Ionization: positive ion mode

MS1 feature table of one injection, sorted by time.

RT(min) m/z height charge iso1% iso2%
14.02 245.883 2.0e1 - - -
14.03 113.963 1.7e1 - - -
14.04 241.890 2.2e1 - - -
14.04 156.993 1.6e1 - - -
14.05 142.993 2.5e1 - - -
14.06 182.970 4.2e1 - - -
14.06 101.071 1.7e1 - - -
14.06 337.279 1.4e1 - - -
14.06 313.905 1.0e1 - - -
14.07 165.992 2.3e1 - - -
14.08 140.999 3.9e1 - - -
14.08 241.887 2.4e1 - - -
14.08 144.982 1.8e1 - - -
14.08 337.271 1.6e1 - - -
14.09 125.969 1.0e1 - - -
14.10 101.010 1.4e1 - - -
14.11 100.014 2.1e1 - - -
14.11 144.988 1.7e1 - - -
14.11 487.366 1.4e1 - - -
14.11 355.289 1.3e1 - - -
14.11 550.531 1.2e1 - - -
14.11 156.993 1.0e1 - - -
14.11 154.973 1.5e1 - - -
14.13 279.233 4.8e1 - - -
14.14 284.914 3.0e1 - - -
14.15 335.157 2.4e1 - - -
14.15 113.964 1.7e1 - - -
14.16 158.964 2.3e1 - - -
14.16 137.966 1.3e1 - - -
14.16 313.909 1.2e1 - - -
14.17 145.958 2.5e1 - - -
14.17 592.584 1.5e1 - - -
14.18 138.985 1.4e1 - - -
14.19 186.980 3.8e1 - - -
14.19 337.275 1.3e1 - - -
14.20 100.014 1.9e1 - - -
14.20 100.957 1.2e1 - - -
14.20 478.436 1.0e1 - - -
14.21 112.963 9.6e0 - - -
14.22 142.994 2.0e1 - - -
14.22 165.990 2.0e1 - - -
14.22 564.553 1.1e1 - - -
14.22 140.996 4.9e1 - - -
14.22 243.888 4.4e1 - - -
14.22 186.984 3.7e1 - - -
14.22 634.630 1.0e1 - - -
14.23 417.246 1.3e1 - - -
14.24 245.883 2.4e1 - - -
14.24 552.555 1.3e1 - - -
14.24 101.509 1.2e1 - - -
14.24 101.011 1.2e1 - - -
14.25 243.886 5.1e1 - - -
14.25 165.986 1.8e1 - - -
14.25 154.975 1.3e1 - - -
14.26 156.994 1.4e1 - - -
14.26 114.017 1.0e1 - - -
14.27 113.015 4.2e1 - - -
14.27 284.910 3.0e1 - - -
14.27 223.989 2.6e1 - - -
14.27 125.967 1.3e1 - - -
14.27 355.289 1.2e1 - - -
14.29 590.567 1.3e1 - - -
14.29 624.637 1.0e1 - - -
14.29 492.462 9.6e0 - - -
14.30 443.335 1.1e1 - - -
14.30 114.011 9.6e0 - - -
14.31 241.886 3.0e1 - - -
14.31 141.955 1.6e1 - - -
14.32 141.986 3.2e1 - - -
14.33 182.966 3.5e1 - - -
14.33 186.982 3.5e1 - - -
14.33 101.071 2.5e1 - - -
14.33 158.960 1.5e1 - - -
14.33 417.242 1.0e1 - - -
14.34 140.998 4.2e1 - - -
14.35 552.557 1.4e1 - - -
14.35 244.887 1.3e1 - - -
14.36 480.462 1.3e1 - - -
14.36 466.428 1.2e1 - - -
14.37 165.990 2.2e1 - - -
14.37 487.366 1.8e1 - - -
14.38 140.996 5.0e1 - - -
14.38 540.546 1.3e1 - - -
14.38 613.224 1.2e1 - - -
14.38 452.411 1.1e1 - - -
14.38 636.660 1.1e1 - - -
14.39 113.965 1.6e1 - - -
14.41 115.964 2.7e1 - - -
14.41 618.604 1.2e1 - - -
14.41 114.015 1.0e1 - - -
14.42 101.008 1.5e1 - - -
14.43 182.967 3.2e1 - - -
14.43 562.538 1.1e1 - - -
14.43 144.988 1.0e1 - - -
14.44 142.991 3.2e1 - - -
14.44 101.510 1.3e1 - - -
14.44 538.529 1.3e1 - - -
14.44 566.570 1.2e1 - - -
14.44 290.618 1.1e1 - - -
14.44 537.187 1.6e1 - - -
14.45 620.615 1.4e1 - - -
14.45 634.611 1.2e1 - - -
14.45 478.441 1.2e1 - - -
14.45 604.572 1.0e1 - - -
14.46 178.993 1.0e1 - - -
14.47 576.560 1.6e1 - - -
14.47 241.884 1.6e1 - - -
14.47 101.507 1.5e1 - - -
14.47 548.523 1.2e1 - - -
14.47 568.583 1.2e1 - - -
14.47 608.623 1.0e1 - - -
14.48 540.414 1.3e1 - - -
14.48 660.640 1.0e1 - - -
14.48 588.558 1.0e1 - - -
14.49 141.957 2.0e1 - - -
14.49 290.605 1.7e1 - - -
14.49 492.451 1.3e1 - - -
14.49 117.960 1.1e1 - - -
14.49 223.992 3.1e1 - - -
14.50 590.564 1.4e1 - - -
14.50 156.995 1.1e1 - - -
14.50 927.229 1.0e1 - - -
14.51 685.131 1.6e1 - - -
14.51 594.603 1.4e1 - - -
14.51 113.962 1.1e1 - - -
14.52 142.994 2.4e1 - - -
14.52 554.559 1.4e1 - - -
14.52 466.450 1.3e1 - - -
14.53 616.586 1.5e1 - - -
14.53 494.474 1.2e1 - - -
14.54 550.537 1.6e1 - - -
14.54 592.580 1.6e1 - - -
14.54 534.503 1.5e1 - - -
14.54 244.885 1.0e1 - - -
14.54 580.233 1.0e1 - - -
14.54 540.194 3.3e1 - - -
14.54 537.190 2.5e1 - - -
14.54 632.612 1.6e1 - - -
14.54 566.560 1.4e1 - - -
14.54 137.966 1.3e1 - - -
14.54 622.638 1.2e1 - - -
14.54 630.589 1.1e1 - - -
14.54 753.457 1.1e1 - - -
14.55 245.880 2.2e1 - - -
14.55 506.461 1.5e1 - - -
14.55 302.975 1.5e1 - - -
14.56 965.551 1.3e1 - - -
14.56 185.987 1.3e1 - - -
14.56 100.960 1.1e1 - - -
14.57 165.990 2.1e1 - - -
14.57 660.644 1.1e1 - - -
14.57 271.593 1.0e1 - - -
14.57 687.126 1.0e1 - - -
14.58 449.256 3.0e1 - - -
14.58 241.888 2.0e1 - - -
14.58 507.281 2.0e1 - - -
14.58 594.599 1.1e1 - - -
14.59 560.515 1.5e1 - - -
14.59 457.320 1.4e1 - - -
14.59 610.638 1.0e1 - - -
14.60 483.276 3.4e1 - - -
14.60 636.643 1.8e1 - - -
14.60 542.204 2.5e1 - - -
14.60 468.457 1.7e1 - - -
14.60 536.190 1.6e1 - - -
14.60 1021.455 1.5e1 - - -
14.60 484.269 1.3e1 - - -
14.61 639.135 3.1e1 - - -
14.61 256.263 3.0e1 - - -
14.61 313.272 2.7e1 - - -
14.62 271.094 4.4e1 2 33 -
14.62 223.991 2.6e1 - - -
14.62 245.883 2.1e1 - - -
14.62 578.573 1.6e1 - - -
14.62 503.225 1.3e1 - - -
14.62 632.610 1.3e1 - - -
14.62 550.526 1.2e1 - - -
14.62 581.600 1.0e1 - - -
14.63 284.913 2.7e1 - - -
14.63 685.110 1.7e1 - - -
14.63 269.100 1.3e1 - - -
14.64 141.984 5.1e1 - - -
14.64 578.196 2.2e1 - - -
14.64 640.120 1.1e1 - - -
14.64 486.513 1.0e1 - - -
14.65 637.315 4.0e1 - - -
14.65 145.956 3.9e1 - - -
14.65 518.475 1.2e1 - - -
14.65 560.522 1.2e1 - - -
14.65 753.444 1.1e1 - - -
14.65 685.127 2.3e1 - - -
14.65 413.280 1.6e1 - - -
14.65 1022.467 1.4e1 - - -
14.65 563.531 1.3e1 - - -
14.66 641.116 2.1e1 1 48 -
14.66 568.578 2.0e1 - - -
14.66 592.581 1.9e1 - - -
14.66 508.266 1.5e1 - - -
14.66 574.540 1.1e1 - - -
14.67 480.448 2.2e1 - - -
14.67 566.567 2.1e1 - - -
14.67 607.187 2.0e1 - - -
14.67 988.545 1.4e1 - - -
14.67 715.210 1.2e1 - - -
14.67 580.213 1.1e1 - - -
14.68 291.112 1.7e1 - - -
14.68 470.464 1.6e1 - - -
14.68 621.618 1.3e1 - - -
14.68 660.661 9.9e0 - - -
14.69 467.267 3.5e1 - - -
14.69 270.599 2.8e1 - - -
14.69 527.245 2.1e1 - - -
14.69 413.291 1.9e1 - - -
14.69 291.607 1.7e1 - - -
14.69 586.533 1.1e1 - - -
14.69 117.963 1.1e1 - - -
14.69 512.240 1.0e1 - - -
14.70 550.537 2.0e1 - - -
14.70 113.966 1.5e1 - - -
14.70 502.224 1.4e1 - - -
14.71 590.573 1.7e1 - - -
14.71 534.509 1.4e1 - - -
14.71 562.533 1.3e1 - - -
14.71 286.913 1.3e1 - - -
14.71 498.514 1.3e1 - - -
14.71 304.977 1.1e1 - - -
14.71 100.012 1.7e1 - - -
14.71 1021.457 1.7e1 - - -
14.71 537.530 1.0e1 - - -
14.72 165.990 2.1e1 - - -
14.72 522.511 1.8e1 - - -
14.72 511.226 1.6e1 - - -
14.72 485.271 1.6e1 - - -
14.72 579.563 1.4e1 - - -
14.73 186.982 3.9e1 - - -
14.73 433.239 2.2e1 - - -
14.73 966.538 1.3e1 - - -
14.73 1019.454 1.2e1 - - -
14.73 484.269 1.1e1 - - -
14.73 767.454 1.0e1 - - -
14.74 271.097 4.2e1 - - -
14.74 987.527 2.9e1 1 34 -
14.74 641.128 2.1e1 - - -
14.75 508.488 2.8e1 - - -
14.75 639.123 2.4e1 - - -
14.75 624.624 1.5e1 - - -
14.75 593.591 1.1e1 - - -
14.75 114.013 1.0e1 - - -
14.76 290.607 3.4e1 - - -
14.76 142.995 1.8e1 - - -
14.76 967.542 1.6e1 - - -
14.76 676.687 1.6e1 - - -
14.76 156.998 1.4e1 - - -
14.76 630.586 1.2e1 - - -
14.76 286.914 1.6e1 - - -
14.76 521.488 1.3e1 - - -
14.76 158.964 1.3e1 - - -
14.77 245.882 3.1e1 - - -
14.77 537.187 2.2e1 - - -
14.77 532.485 1.8e1 - - -
14.77 607.185 1.4e1 - - -
14.77 495.477 1.2e1 - - -
14.78 467.278 4.2e1 - - -
14.78 504.457 1.2e1 - - -
14.78 561.526 1.1e1 - - -
14.79 542.200 2.5e1 - - -
14.79 610.631 1.4e1 - - -
14.79 735.494 1.2e1 - - -
14.79 528.250 1.2e1 - - -
14.80 636.653 2.0e1 - - -
14.80 518.476 1.7e1 - - -
14.80 574.539 1.5e1 - - -
14.80 1022.492 1.0e1 - - -
14.80 478.448 1.0e1 - - -
14.81 101.073 2.2e1 - - -
14.82 608.607 2.0e1 - - -
14.82 567.569 2.0e1 - - -
14.82 622.634 1.9e1 - - -
14.82 314.279 3.0e1 - - -
14.82 580.586 2.4e1 - - -
14.82 530.477 1.2e1 - - -
14.82 433.233 1.2e1 - - -
14.82 514.543 1.1e1 - - -
14.82 555.568 1.0e1 - - -
14.83 186.986 4.5e1 - - -
14.83 271.098 3.3e1 - - -
14.83 546.497 2.4e1 - - -
14.83 508.271 2.4e1 - - -
14.83 564.564 2.2e1 - - -
14.83 592.573 2.1e1 - - -
14.83 494.464 2.1e1 - - -
14.83 256.915 1.4e1 - - -
14.83 498.501 1.4e1 - - -
14.83 158.961 1.3e1 - - -
14.83 112.972 1.0e1 - - -
14.84 685.123 1.8e1 - - -
14.84 691.453 1.6e1 - - -
14.84 563.534 1.4e1 - - -
14.84 575.535 1.0e1 - - -
14.84 623.633 1.0e1 - - -
14.85 468.459 1.8e1 - - -
14.85 476.431 1.0e1 - - -
14.86 548.513 2.6e1 - - -
14.86 580.568 2.5e1 - - -
14.86 282.283 2.3e1 - - -
14.86 576.555 2.0e1 - - -
14.86 596.615 2.0e1 - - -
14.86 687.120 1.4e1 - - -
14.86 504.462 1.3e1 - - -
14.86 481.463 1.3e1 - - -
14.86 509.271 9.5e0 - - -
14.87 144.988 2.6e1 - - -
14.87 496.494 2.4e1 - - -
14.87 702.698 1.1e1 - - -
14.87 284.910 4.1e1 - - -
14.87 165.993 2.8e1 - - -
14.87 494.476 2.7e1 - - -
14.87 485.300 2.1e1 - - -
14.87 483.285 1.3e1 - - -
14.87 525.519 1.0e1 - - -
14.88 580.216 1.4e1 - - -
14.89 223.987 3.0e1 - - -
14.89 632.610 1.7e1 - - -
14.89 117.962 1.5e1 - - -
14.89 686.145 1.4e1 - - -
14.90 453.781 2.2e1 - - -
14.90 594.608 2.1e1 - - -
14.90 156.991 1.5e1 - - -
14.90 558.503 1.2e1 - - -
14.90 637.681 1.0e1 - - -
14.91 467.279 3.4e1 - - -
14.91 524.514 2.2e1 - - -
14.91 616.582 1.7e1 - - -
14.91 630.600 1.6e1 - - -
14.91 603.576 1.2e1 - - -
14.91 149.026 1.2e1 - - -
14.91 561.524 1.2e1 - - -
14.91 619.586 1.0e1 - - -
14.92 604.583 3.3e1 - - -
14.92 522.512 2.5e1 - - -
14.92 538.532 2.5e1 - - -
14.92 565.561 1.6e1 - - -
14.92 689.141 1.2e1 - - -
14.92 273.168 1.0e1 - - -
14.93 606.591 2.9e1 - - -
14.93 578.565 2.7e1 - - -
14.93 634.625 2.2e1 - - -
14.93 470.474 1.1e1 1 45 -
14.93 483.470 1.0e1 - - -
14.93 154.964 9.9e0 - - -
14.93 302.978 3.7e1 - - -
14.93 101.507 2.5e1 - - -
14.93 546.502 2.0e1 - - -
14.93 644.619 1.4e1 - - -
14.93 631.612 1.3e1 - - -
14.93 188.987 1.1e1 - - -
14.94 592.589 2.8e1 - - -
14.94 485.291 2.4e1 - - -
14.94 590.570 2.2e1 - - -
14.94 602.567 2.1e1 - - -
14.94 535.504 1.5e1 - - -
14.94 652.659 1.4e1 - - -
14.94 137.970 1.2e1 - - -
14.95 245.885 3.3e1 - - -
14.95 641.134 2.0e1 - - -
14.95 603.429 2.0e1 - - -
14.95 290.603 9.2e0 - - -
14.96 223.991 3.1e1 - - -
14.96 767.462 1.2e1 - - -
14.97 606.603 3.4e1 - - -
14.97 594.600 3.1e1 1 61 -
14.97 244.890 2.3e1 - - -
14.97 256.913 2.2e1 - - -
14.97 574.541 1.9e1 - - -
14.97 539.537 1.5e1 - - -
14.97 271.099 1.4e1 - - -
14.98 494.477 2.4e1 - - -
14.98 506.472 2.0e1 - - -
14.98 532.487 2.0e1 - - -
14.98 478.443 1.5e1 - - -
14.98 621.603 1.1e1 - - -
14.98 313.906 2.0e1 - - -
14.98 582.604 1.9e1 - - -
14.98 664.660 1.5e1 - - -
14.98 649.657 1.3e1 - - -
14.98 456.454 1.3e1 - - -
14.98 111.859 1.3e1 - - -
14.99 588.553 2.5e1 - - -
14.99 579.570 1.6e1 - - -
14.99 291.623 1.4e1 - - -
14.99 468.283 1.1e1 - - -
15.00 482.469 2.3e1 - - -
15.00 580.218 1.9e1 - - -
15.00 492.452 1.8e1 - - -
15.00 656.611 1.6e1 - - -
15.00 538.199 1.4e1 - - -
15.00 154.974 1.3e1 - - -
15.00 533.481 1.3e1 - - -
15.00 525.530 1.3e1 - - -
15.00 271.106 1.2e1 - - -
